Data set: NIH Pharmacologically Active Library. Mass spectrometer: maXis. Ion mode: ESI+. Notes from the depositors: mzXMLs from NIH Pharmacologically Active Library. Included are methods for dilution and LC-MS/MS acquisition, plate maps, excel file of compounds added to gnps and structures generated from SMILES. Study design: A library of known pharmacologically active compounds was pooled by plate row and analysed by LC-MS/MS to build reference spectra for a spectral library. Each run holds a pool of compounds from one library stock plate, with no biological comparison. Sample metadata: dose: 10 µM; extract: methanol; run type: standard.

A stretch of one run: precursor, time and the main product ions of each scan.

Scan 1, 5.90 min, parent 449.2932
115.0676:436 128.8634:285 139.0665:293 166.1285:333 170.0973:365 181.0482:317 195.8399:238 198.0941:365 202.1059:333 236.1407:365 253.9970:317 257.0767:222 269.9767:206 273.0036:389 287.1518:412 287.9888:349 300.0901:309 301.2220:444 318.8723:238 324.2257:317 328.1906:206 337.1601:396 341.2402:278 351.2913:468 352.1199:230 361.0911:293 364.8792:262 378.1984:230 383.1650:309 393.2349:357 401.1602:222 403.1357:285 409.2165:293 420.1674:349 421.1675:278 449.2883:999

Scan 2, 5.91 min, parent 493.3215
183.0004:378 186.0418:355 190.9273:500 205.0593:500 206.0980:411 210.0402:466 210.8423:477 227.1266:411 235.8533:611 240.1149:489 243.1406:489 255.2292:366 255.9738:400 259.1199:344 273.0233:378 297.2112:489 304.8807:477 313.2077:400 323.2409:477 365.1226:466 366.1349:389 367.1333:389 375.8873:411 378.1248:322 381.1880:344 383.1299:433 384.1513:355 391.2246:355 399.8774:589 417.1620:344 419.1808:344 437.1645:511 442.8171:433 460.2960:455 473.3251:355 491.2951:999

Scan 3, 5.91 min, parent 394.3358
108.9948:673 109.0655:803 110.0696:716 147.1199:934 161.1324:803 162.9399:630 188.9989:890 215.0769:977 244.9938:500 252.1669:369 267.2075:934 270.0323:999 275.1420:608 287.0405:934 288.0226:695 313.2042:673 315.1798:478 323.2695:847 331.2118:890 351.1757:369 361.2613:803 387.1177:695 392.2173:565

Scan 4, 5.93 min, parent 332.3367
92.0581:228 114.9993:308 166.1208:197 172.0758:302 175.9140:271 184.1302:160 195.8121:185 204.0061:290 215.9885:222 229.1511:197 230.1511:271 231.1395:185 232.1209:185 240.2645:938 241.9782:222 242.0866:382 244.1689:462 256.8821:364 256.9076:197 258.1570:376 258.1843:247 259.1615:259 262.1434:234 270.0389:222 270.1795:247 271.1913:216 285.3234:222 286.2172:826 287.2271:308 287.9888:210 288.2050:191 298.1693:284 314.2137:999 315.2130:308 316.2159:253 317.2112:247

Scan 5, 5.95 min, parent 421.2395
75.9492:190 102.9230:166 116.9754:186 120.0979:182 120.9588:186 123.1178:170 141.0874:166 143.9696:162 146.9816:740 149.0307:158 152.9484:166 164.0825:158 171.9139:222 185.0089:158 203.0401:324 221.0560:526 222.0203:170 224.1488:218 230.1781:202 241.1892:186 247.0915:210 248.1438:178 249.0036:150 270.9814:170 278.1808:158 290.8463:178 306.2130:198 316.1485:154 316.1768:186 321.1432:999 322.1527:469 326.1635:259 331.2151:154 335.1545:190 390.8347:178 421.2335:696

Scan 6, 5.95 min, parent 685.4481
120.9960:560 129.1119:999 196.9806:651 203.0519:560 221.0546:560 228.2707:681 250.1669:439 303.1177:636 321.1579:575 324.9821:469 335.2261:756 352.1272:514 355.3051:651 364.9740:832 394.2456:787 419.1886:878 421.2344:469 422.2462:469 423.1628:726 432.8885:575 437.1268:742 438.2010:454 443.1519:514 483.1219:469 494.1248:514 503.1020:500 509.2365:454 553.3419:590 585.8944:560 586.3329:530 624.4315:500 667.4518:514 681.4850:454 682.4258:545 683.3978:469 683.4921:575

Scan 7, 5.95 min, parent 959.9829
158.9530:124 240.8802:129 250.1858:178 259.0236:216 296.7754:133 297.0806:236 299.2148:158 373.1793:162 422.2381:158 434.9200:120 441.8499:174 441.9670:120 477.2212:162 495.0543:203 512.2005:195 559.1705:145 565.9398:145 599.3344:158 625.8298:145 640.7903:153 673.1819:207 679.6730:141 685.4330:999 685.4916:290 685.7261:137 686.4341:415 686.5832:124 687.4407:158 688.4389:129 688.4755:158 701.9146:187 703.4530:166 727.4691:129 764.1879:137 783.7274:145 827.7785:158

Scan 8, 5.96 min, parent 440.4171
102.0912:214 121.0660:63 123.1143:140 161.1133:73 179.0771:86 179.1757:58 180.9678:69 194.8190:58 226.8865:82 268.2103:61 277.1626:82 277.7195:77 278.0746:59 282.1751:71 283.1121:59 283.2634:684 284.2633:188 284.3121:69 292.1307:87 300.2869:76 301.2736:58 301.2978:68 306.9622:71 334.9091:61 338.9753:73 340.1892:77 340.3206:999 341.3233:318 342.3277:142 366.3327:89 375.8600:76 384.3383:74 385.3534:61 404.1790:74 417.2105:74 438.3385:59

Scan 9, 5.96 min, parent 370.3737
60.0903:61 65.0099:60 66.0895:46 95.0844:59 96.1118:57 100.1137:374 101.1156:53 102.1149:54 123.1156:49 142.1596:999 143.1626:114 144.0771:57 147.0860:46 159.1237:50 166.0745:68 172.1175:68 173.1347:51 177.1011:66 183.0460:54 184.8789:59 185.0224:48 186.1096:48 189.0918:55 200.1160:87 202.1800:205 202.2077:51 202.7599:54 203.1852:98 211.2007:53 277.1759:46 283.2560:49 312.9645:55 324.3043:53 326.0090:51

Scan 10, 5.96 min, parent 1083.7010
105.0010:101 126.1306:148 128.9559:137 145.1805:131 146.9774:92 194.9996:104 244.1283:84 282.1250:92 321.1454:230 345.0706:90 353.0353:137 371.1597:168 384.9940:90 399.4753:115 419.1112:123 421.2316:999 422.2322:227 423.1670:90 423.2346:109 425.1426:104 426.2144:120 464.1425:112 509.7800:112 555.7636:95 641.8286:129 651.9019:84 684.5540:87 686.4437:148 697.1769:109 775.6193:92 781.8063:92 830.0018:95 895.9763:95 907.9308:112 951.2302:112 1008.6050:104

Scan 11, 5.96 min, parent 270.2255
90.0185:222 98.9817:394 105.0315:353 115.1145:545 120.0979:383 131.0026:383 133.0654:343 142.0655:484 143.8526:50 171.1060:919 178.0824:272 184.1094:898 185.1253:545 200.1328:343 212.1388:242 215.1526:394 238.2126:555 240.9513:404 245.0652:262 270.2227:999

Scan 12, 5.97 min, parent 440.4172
88.0896:45 102.0912:379 103.0956:63 123.1180:44 124.9664:45 128.0984:49 142.0749:40 142.1271:38 162.0492:40 185.1712:43 216.0994:48 228.1081:44 235.1108:43 237.1906:48 267.8321:44 280.1692:49 282.9846:38 283.2607:999 284.2657:247 284.7517:39 285.2711:105 286.0226:43 286.2718:42 299.1732:43 300.2854:84 301.2946:68 303.1972:42 310.0627:43 340.3193:541 341.3239:191 342.3301:49 345.2552:37 347.0511:53 362.8324:46 366.3356:65

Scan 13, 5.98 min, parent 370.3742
99.9204:101 100.1134:407 101.1159:81 110.9230:100 133.1457:87 142.1602:999 171.1109:53 175.1490:70 190.1633:68 202.1779:256 229.0590:57 234.9918:70 239.0210:87 248.9060:64 264.0509:70 267.1973:65 272.9933:57 325.3239:65 359.2285:63

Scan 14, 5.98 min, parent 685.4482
124.1180:847 161.1030:966 211.1311:729 241.0252:762 248.1655:627 288.9143:491 299.9828:525 322.3893:745 377.7451:457 380.2908:559 386.3070:576 397.6949:830 406.0214:593 419.1679:745 440.2153:627 447.2292:576 456.3498:847 467.2173:576 467.8111:559 485.1272:474 497.2794:525 503.9010:897 505.1125:457 507.2349:627 515.2134:830 535.1352:508 539.1945:559 560.3284:881 576.6522:593 581.3023:593 584.4400:610 596.1370:491 621.3959:729 627.2142:542 661.5411:542 683.4390:999

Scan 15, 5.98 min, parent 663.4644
123.1420:62 140.9621:72 147.1158:92 251.0504:140 301.8160:94 307.1852:106 326.2244:62 327.0796:139 327.1381:75 356.6567:75 357.2282:80 364.6696:69 377.7335:61 383.1387:317 385.2359:70 400.6892:70 400.8924:69 422.2214:62 436.4484:76 436.9475:61 439.2025:329 440.2110:186 441.2237:59 442.2010:80 444.0277:72 495.0362:72 495.2615:999 495.3329:78 495.4835:83 496.2665:265 550.7821:61 551.1371:78 551.3262:602 552.3268:251 592.3430:61 607.3908:192

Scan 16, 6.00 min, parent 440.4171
102.0902:389 103.0966:157 114.9735:141 121.1032:116 123.1169:337 128.1030:148 130.9342:119 135.1175:177 159.0759:109 169.0656:119 174.9673:170 179.9357:112 184.1759:157 186.9140:157 196.0013:129 196.9302:135 201.1589:112 211.1427:141 226.2633:112 229.8851:173 230.0572:129 240.1855:129 263.0461:125 283.2635:768 284.2646:173 286.2651:154 300.2859:190 303.3289:112 326.8647:199 333.3954:190 340.3232:999 340.7840:119 341.3217:263 342.3252:145 366.3288:212 392.0946:112

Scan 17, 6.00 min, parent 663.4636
92.9615:96 147.1135:107 148.1248:96 193.0588:91 216.1199:96 251.0422:102 274.9634:109 286.9188:100 293.1826:115 302.9616:107 305.8507:94 327.0751:483 328.0827:100 340.9236:89 342.9073:107 356.3524:102 357.9998:170 363.1734:94 383.1458:579 384.1378:368 398.6878:94 418.5081:107 436.0245:96 439.2041:929 440.2068:257 495.2632:999 496.2629:353 496.3424:89 497.2649:226 526.7429:91 551.3262:527 551.6700:96 552.3381:390 607.3912:477 608.3878:242 609.3949:96

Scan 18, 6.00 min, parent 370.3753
57.9679:201 85.9305:161 90.8949:165 100.1141:348 109.1006:176 117.0766:143 142.1590:999 143.1635:194 144.1654:132 171.0042:154 186.1258:168 192.9206:51 195.9316:172 199.0193:209 200.9783:88 202.1755:183 202.2160:80 209.1087:179 222.0908:190 228.9958:106 253.1125:154 254.2695:128 276.9239:124 278.9247:183 283.2625:44 297.1045:187 324.2217:161 324.3185:165

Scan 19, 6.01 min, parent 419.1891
75.9457:326 102.0826:434 109.0965:434 123.1111:391 147.1141:999 149.0233:478 169.0552:467 174.0918:293 181.0025:413 211.0531:402 216.0907:369 216.1316:369 218.8761:500 226.8864:456 259.0971:543 265.1031:315 267.1616:423 268.1678:304 273.1611:282 276.0304:413 277.0962:500 279.8695:423 282.9076:445 295.2070:521 297.2760:391 300.1552:391 313.1987:445 314.1132:271 314.8650:456 321.1368:380 330.0099:500 339.1950:326 352.6874:456 353.1959:402 359.1418:391 391.3225:554

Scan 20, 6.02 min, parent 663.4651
147.1137:98 188.1487:81 194.0806:85 200.7864:78 251.0506:116 298.2857:76 307.1055:110 309.1313:81 323.1939:78 327.0762:331 328.0774:78 334.2099:81 335.8529:80 345.1591:76 360.9809:83 368.8815:94 383.1401:634 384.1466:181 385.1341:118 414.4869:85 431.1756:83 438.9885:81 439.1998:999 440.2068:259 440.3043:112 440.7525:83 492.2327:92 495.2648:925 496.2648:382 497.2667:134 544.3876:81 551.3271:543 552.3350:317 561.3088:78 607.3926:201 608.3794:96

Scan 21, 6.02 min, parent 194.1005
48.9437:164 118.9728:155 120.0760:178 121.0265:206 122.0314:277 122.1018:98 129.0711:169 134.9361:188 139.0569:206 140.0514:52 141.9468:183 150.0430:174 151.0558:178 152.0614:497 152.9557:239 153.0624:342 154.0638:239 155.0526:220 158.0609:164 160.9060:164 162.8864:56 164.0544:169 164.9146:178 165.0655:319 166.0719:230 167.0711:225 169.0630:192 170.0659:258 177.0591:202 178.0693:206 179.0704:394 194.0974:999

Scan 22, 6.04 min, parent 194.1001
74.9172:205 99.9582:159 106.0682:263 113.0376:171 115.0525:155 118.0779:171 120.0825:134 127.0538:167 128.0588:242 128.0849:125 134.0567:150 139.0053:226 139.0475:138 140.0562:226 145.0701:171 151.0549:334 152.0650:627 152.9656:121 153.0672:192 154.0654:159 160.0111:130 165.0707:564 166.0713:176 168.0449:242 168.0862:142 169.0708:226 170.0582:163 176.0611:188 177.0634:163 178.0668:201 179.0557:196 179.0824:226 182.2202:155 191.0708:176 192.0769:334 194.0972:999

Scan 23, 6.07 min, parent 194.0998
67.0851:189 77.8955:288 97.9862:268 101.9520:229 106.0826:244 110.9965:94 120.0841:283 121.0836:179 125.0399:144 126.0390:144 128.0511:169 142.0275:124 150.0447:204 151.0566:428 152.0603:239 153.0732:199 154.9660:194 165.0723:224 166.0722:303 178.0638:388 179.0610:268 181.0668:164 190.0674:184 191.0708:268 192.0775:507 194.0967:999

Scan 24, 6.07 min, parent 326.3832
64.8848:282 139.0805:371 143.8598:346 181.0883:333 186.1205:230 186.2261:263 187.2245:58 207.0762:199 211.1341:230 241.1027:141 241.9997:90 280.0828:320 280.1594:147 310.8804:403 313.2040:192 326.3786:999

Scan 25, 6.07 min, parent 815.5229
154.0946:210 326.9080:210 331.1862:210 336.1158:172 338.8763:206 340.7732:185 344.2798:176 374.1680:134 405.1679:143 430.7957:139 434.8453:130 440.8004:155 473.2339:143 481.2732:160 484.6893:210 497.4218:164 505.2023:172 508.9715:222 509.3083:143 600.0704:147 613.8386:193 684.0750:231 685.4231:147 685.4598:130 686.4385:319 687.7968:193 690.1267:126 696.7303:139 707.3615:189 720.7798:168 729.4244:172 768.2647:151 784.7307:160 787.6102:122 799.2485:147 815.5126:999

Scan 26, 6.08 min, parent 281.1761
70.0714:265 135.9670:271 149.0278:999 149.0987:119 151.0101:146 151.9360:212 154.0655:112 165.8822:245 171.0291:33 171.1006:318 179.9705:225 184.1166:225 192.0867:79 194.9329:304 208.1085:199 215.1001:238 229.8973:199 240.9667:377 249.1449:126 252.1730:232 266.1835:225 268.8658:146

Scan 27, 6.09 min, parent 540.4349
66.0975:121 95.0901:94 102.0904:395 123.0007:106 123.1166:182 134.0451:109 134.0981:99 136.9154:96 187.0909:119 212.8349:104 236.1098:99 237.2151:142 247.7174:94 259.1547:137 269.1757:94 274.0894:114 283.2628:746 284.2678:440 293.0497:99 300.2802:126 307.2340:94 313.2002:119 340.3185:999 341.3293:341 358.0751:121 366.3328:126 368.3006:114 395.4832:106 422.3809:164 442.4815:116 458.2948:96 465.1717:157 476.2951:106 481.2422:94 501.2328:111 540.4319:164

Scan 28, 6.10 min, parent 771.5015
144.0865:563 185.0818:872 227.0662:709 227.1202:690 271.1588:836 287.1446:709 290.9750:563 293.2405:854 301.1283:545 313.2037:581 332.1790:654 353.8656:600 357.1508:872 359.2360:745 367.8004:999 368.3541:600 373.9021:727 385.0289:963 385.1812:745 400.1794:727 406.8961:999 408.8858:581 420.1913:818 434.1811:854 437.8757:690 467.8369:618 470.1860:563 551.3287:799 602.4758:709 645.3447:836 656.7225:672 685.4324:545 686.4044:563 704.2518:654 728.5962:636 764.7375:581

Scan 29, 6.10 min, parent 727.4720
171.0536:185 175.8345:142 220.9331:119 274.9072:122 290.9818:165 335.1165:115 350.9178:152 365.2513:129 392.8239:125 397.2266:132 397.7385:227 408.3467:155 421.7552:119 429.2518:158 453.2174:152 463.2412:132 463.2935:132 466.7742:125 469.1465:145 476.2430:135 481.8012:148 514.6082:119 523.2633:152 530.1971:119 547.1028:138 555.8235:129 556.5751:115 606.6746:132 641.3416:175 654.7043:138 685.4222:999 686.4346:600 686.7578:122 687.4402:191 688.4644:119 688.6211:142

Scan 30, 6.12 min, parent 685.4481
161.9959:43 169.0887:50 171.0666:47 184.1052:45 188.0639:48 200.0959:42 218.0695:49 259.1225:59 260.8972:42 278.8879:54 279.0607:47 332.1793:41 347.1770:50 385.1732:42 405.1554:69 409.2559:41 411.1424:46 419.2321:45 447.1910:49 451.4097:49 463.2554:43 478.7173:41 496.2696:42 515.1906:61 549.7780:41 593.3069:46 597.3227:97 598.3250:55 599.3238:48 659.3872:43 664.0206:51 677.4064:51 682.4716:46 682.7784:48 683.0787:60 683.4313:999
